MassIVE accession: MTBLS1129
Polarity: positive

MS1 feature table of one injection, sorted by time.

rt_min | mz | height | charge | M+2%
2.77 | 231.907 | 6.9e3 | - | -
2.77 | 456.241 | 6.2e3 | - | -
2.78 | 248.223 | 2.5e4 | 1 | -
2.78 | 544.629 | 8.0e3 | - | -
2.78 | 793.437 | 7.9e3 | 1 | -
2.78 | 663.893 | 7.8e3 | 2 | -
2.78 | 442.927 | 2.2e4 | 3 | -
2.78 | 663.882 | 7.8e3 | - | -
2.79 | 446.262 | 6.4e3 | - | -
2.80 | 501.285 | 1.7e4 | 2 | -
2.80 | 443.268 | 1.5e4 | - | -
2.80 | 609.294 | 8.5e3 | - | -
2.80 | 447.595 | 6.3e3 | 3 | -
2.80 | 462.257 | 1.8e4 | - | -
2.80 | 472.773 | 8.8e3 | 2 | -
2.80 | 443.596 | 7.8e3 | - | -
2.80 | 530.754 | 6.3e3 | 2 | -
2.81 | 167.549 | 6.5e3 | - | -
2.82 | 578.306 | 2.9e4 | 3 | -
2.82 | 433.983 | 1.7e4 | 2 | -
2.82 | 434.234 | 1.6e4 | - | -
2.82 | 429.478 | 9.6e3 | 2 | -
2.82 | 429.731 | 8.2e3 | - | -
2.82 | 469.255 | 7.3e3 | - | -
2.82 | 443.474 | 6.2e3 | - | -
2.82 | 255.945 | 1.1e4 | - | -
2.82 | 521.780 | 7.9e3 | 2 | -
2.83 | 476.307 | 5.3e4 | 1 | -
2.83 | 481.261 | 4.4e4 | 1 | -
2.83 | 498.949 | 1.5e4 | 3 | -
2.83 | 218.151 | 7.3e3 | - | -
2.83 | 747.906 | 6.5e3 | 1 | -
2.84 | 459.280 | 8.2e3 | - | -
2.84 | 307.486 | 1.1e4 | - | -
2.84 | 272.936 | 7.4e3 | - | -
2.84 | 451.742 | 6.4e3 | - | -
2.85 | 307.481 | 1.1e4 | 2 | -
2.86 | 565.603 | 5.9e4 | 3 | -
2.86 | 433.943 | 1.1e4 | 2 | -
2.86 | 594.610 | 1.1e4 | 3 | -
2.86 | 434.194 | 1.1e4 | - | -
2.86 | 554.267 | 9.8e3 | 3 | -
2.86 | 236.999 | 7.3e3 | - | -
2.86 | 578.249 | 6.9e3 | 3 | -
2.86 | 847.894 | 6.2e3 | 2 | -
2.87 | 469.502 | 4.4e4 | 2 | -
2.87 | 469.750 | 4.2e4 | - | -
2.87 | 625.666 | 1.6e4 | 3 | -
2.87 | 470.256 | 9.7e3 | - | -
2.87 | 501.939 | 9.4e3 | - | -
2.87 | 479.240 | 6.6e3 | - | -
2.87 | 454.244 | 6.2e3 | 3 | -
2.87 | 393.955 | 3.2e4 | - | -
2.87 | 402.690 | 2.6e4 | 2 | -
2.87 | 402.944 | 2.1e4 | - | -
2.87 | 474.908 | 2.1e4 | 3 | -
2.87 | 785.391 | 1.6e4 | 2 | -
2.87 | 536.579 | 1.5e4 | 3 | -
2.87 | 539.776 | 7.3e3 | 2 | -
2.87 | 322.357 | 6.0e3 | - | -
2.88 | 360.189 | 1.2e4 | 3 | -
2.88 | 516.312 | 6.6e3 | - | -
2.88 | 539.784 | 6.2e3 | - | -
2.89 | 272.933 | 8.0e3 | - | -
2.89 | 577.551 | 6.6e3 | - | -
2.89 | 562.634 | 6.5e3 | 3 | -
2.90 | 681.379 | 7.4e3 | 2 | -
2.90 | 215.093 | 6.2e3 | - | -
2.90 | 462.743 | 8.1e3 | 2 | -
2.91 | 520.333 | 4.1e4 | - | -
2.91 | 525.287 | 3.3e4 | 1 | -
2.92 | 572.815 | 1.6e4 | 2 | -
2.92 | 394.861 | 1.0e4 | - | -
2.92 | 471.008 | 9.1e3 | 2 | -
2.93 | 471.258 | 1.3e4 | - | -
2.93 | 591.785 | 6.4e3 | 2 | -
2.93 | 564.318 | 2.4e4 | 2 | -
2.93 | 583.791 | 6.3e3 | - | -
2.94 | 532.617 | 1.2e4 | 3 | -
2.94 | 218.974 | 5.9e3 | - | -
2.94 | 400.242 | 5.8e4 | 3 | -
2.94 | 412.888 | 1.2e4 | 3 | -
2.94 | 434.222 | 7.5e3 | 2 | -
2.95 | 448.210 | 5.4e4 | 3 | -
2.95 | 599.849 | 5.4e4 | 2 | -
2.95 | 514.805 | 2.8e4 | 2 | -
2.95 | 610.845 | 2.6e4 | 2 | -
2.95 | 441.267 | 1.3e4 | 2 | -
2.95 | 671.813 | 1.1e4 | - | -
2.95 | 621.835 | 8.5e3 | 2 | -
2.95 | 618.824 | 7.4e3 | 1 | -
2.95 | 460.860 | 6.7e3 | 3 | -
2.95 | 433.970 | 6.6e3 | 2 | -
2.95 | 236.999 | 7.2e3 | - | -
2.95 | 571.331 | 6.0e3 | 2 | -
2.96 | 239.966 | 7.1e3 | - | -
2.96 | 529.399 | 1.6e4 | 1 | -
2.97 | 564.357 | 3.0e4 | 1 | -
2.97 | 569.313 | 2.2e4 | 1 | -
2.97 | 606.845 | 6.4e3 | - | -
